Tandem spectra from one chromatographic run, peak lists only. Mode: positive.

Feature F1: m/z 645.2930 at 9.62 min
strong (>30%): 401.2656 526.2155 537.2216 569.2610 570.2399 585.2481 586.2515 595.2245 613.2354 627.2575

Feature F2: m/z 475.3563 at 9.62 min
strong (>30%): 97.1043 213.1047 251.1830 293.1252 340.9560 379.3200 419.7910 435.3215 453.3288 454.3634

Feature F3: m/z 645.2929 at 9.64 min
strong (>30%): 226.9539 343.2249 499.2134 537.2227 546.3868 585.2464 586.2513 642.4241 643.3959 643.4968

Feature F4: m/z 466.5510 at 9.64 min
strong (>30%): 128.9537 242.2798 243.2857 253.0377 298.6883 344.6554 403.1450 425.3424 428.2331 449.4207

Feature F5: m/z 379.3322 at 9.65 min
strong (>30%): 111.1155 251.1773 253.1940 271.2078 363.3042 364.3051 377.3083
medium (5-30%): 173.1292 200.1454 377.3339

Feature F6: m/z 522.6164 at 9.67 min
strong (>30%): 119.0897 165.1008 270.3114 341.8307 355.2444 500.7501 502.3325 519.4317 520.3713 520.5776

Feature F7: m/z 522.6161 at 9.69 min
strong (>30%): 230.0423 320.8662 448.3247 453.3242 464.7997 481.3334 489.3051 519.3655 519.4606 520.5795

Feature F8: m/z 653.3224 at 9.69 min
strong (>30%): 522.3005 609.3042 610.3071
medium (5-30%): 421.2391 422.2444 503.2412 549.2898 550.2878 636.2888 651.3101

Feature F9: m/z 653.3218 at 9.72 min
strong (>30%): 581.2648 589.2699 609.3041 611.3040 651.3008
medium (5-30%): 451.2139 503.2419 523.2822 610.3057 635.2721

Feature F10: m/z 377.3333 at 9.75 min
strong (>30%): 141.0685 142.0762 157.1003 375.3011
medium (5-30%): 128.9471 149.1331 158.1018 159.1157 186.1348 226.9496

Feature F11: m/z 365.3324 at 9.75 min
strong (>30%): 157.0997 159.1153
medium (5-30%): 109.0988 112.1184 142.0750 153.0682 211.1522 223.1456 256.2714 363.2960

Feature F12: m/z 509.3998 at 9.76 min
strong (>30%): 190.8760 259.0189 284.2884 429.4867 451.3033 453.3286 495.5001 506.5128 507.3635 507.4001

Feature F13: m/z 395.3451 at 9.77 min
strong (>30%): 125.1302 199.1451 211.1478 237.1634 251.1779 265.1959 307.2371 311.2350 377.3203
medium (5-30%): 375.3047

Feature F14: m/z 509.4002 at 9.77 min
strong (>30%): 128.0537 210.9832 227.0907 240.7391 306.8867 420.3256 442.2813 471.1037 507.3304 507.4055

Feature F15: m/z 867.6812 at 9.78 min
strong (>30%): 439.3178 451.3154 452.3183
medium (5-30%): 381.3083 440.3210 441.3226 453.3264 455.2926 472.1065 865.5680

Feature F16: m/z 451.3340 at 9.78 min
strong (>30%): 151.0728 247.1491 250.8741 335.1960 344.1796 361.1214 408.7803 449.1095 449.3183 449.3639

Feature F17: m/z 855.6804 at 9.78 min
strong (>30%): 439.3171 440.3196
medium (5-30%): 264.1730 430.9278 436.8066 441.3299 457.3268 494.5576 532.1385 853.5367

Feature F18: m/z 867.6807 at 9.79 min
strong (>30%): 439.3167 451.3160
medium (5-30%): 440.3203 450.3278 452.3206 453.3269 455.3128 457.3282 469.3321 479.3246

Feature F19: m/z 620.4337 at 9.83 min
strong (>30%): 149.1386 459.2159 493.2419 521.2200 545.2515 546.2538 591.2704 605.2702 617.4354 618.4324

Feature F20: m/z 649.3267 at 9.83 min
strong (>30%): 421.2362 465.2241 492.2115 503.2418 549.2792 552.2709 553.2674 575.2600 579.2568 635.2842

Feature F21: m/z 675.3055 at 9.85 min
strong (>30%): 503.2364 549.2834 550.2892 571.2654
medium (5-30%): 421.2323 535.2667 543.2667 572.2646 599.2596 616.2620

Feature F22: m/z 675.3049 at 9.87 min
strong (>30%): 549.2838 550.2883
medium (5-30%): 521.2959 543.2625 544.2684 571.2626 572.2684 588.2762 599.2660 616.2608

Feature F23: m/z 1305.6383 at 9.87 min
strong (>30%): 653.2950 654.2970
medium (5-30%): 635.2845 636.2869 655.3036
weak (<5%): 566.2847 593.2683 594.2847 609.3079 656.2946

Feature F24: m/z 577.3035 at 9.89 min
strong (>30%): 521.2484 549.2825 550.2922 561.2844 562.2917 575.3642
medium (5-30%): 461.2249 475.2050 521.2917 522.2660

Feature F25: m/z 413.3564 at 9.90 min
strong (>30%): 125.1319 271.2043 290.2053 325.2558 395.3273 397.3096 398.3374 410.4763 411.3196 411.4742

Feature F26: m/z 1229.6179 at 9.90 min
strong (>30%): 653.2955 654.2986
medium (5-30%): 362.9239 549.3066 553.3091 635.2862 655.3021 656.3133 827.9154 939.6996

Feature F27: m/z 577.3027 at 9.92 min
strong (>30%): 475.2065 549.2822 550.2845
medium (5-30%): 434.2093 447.2102 448.2234 503.2440 521.2604 561.2841 562.2838

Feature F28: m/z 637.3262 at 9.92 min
strong (>30%): 559.2679 560.2729 619.2900
medium (5-30%): 226.9491 499.2126 503.2458 549.2830 587.2633 588.2651 620.2936

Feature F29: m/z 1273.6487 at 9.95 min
strong (>30%): 637.3015 638.3047
medium (5-30%): 619.2900 620.2925 639.3069
weak (<5%): 559.2686

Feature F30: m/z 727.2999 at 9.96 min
strong (>30%): 621.2438 659.2802 660.2874
medium (5-30%): 583.2704 599.2618 622.2426 627.2583 641.2698 681.2659 682.2646

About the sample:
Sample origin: Cyanobacteria
Acquired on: maXis
Preparation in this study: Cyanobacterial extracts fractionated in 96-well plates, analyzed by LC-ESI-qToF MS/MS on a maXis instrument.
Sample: method: LC-ESI-qToF MS/MS, maXis
Data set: Cyanobacteria
Accession: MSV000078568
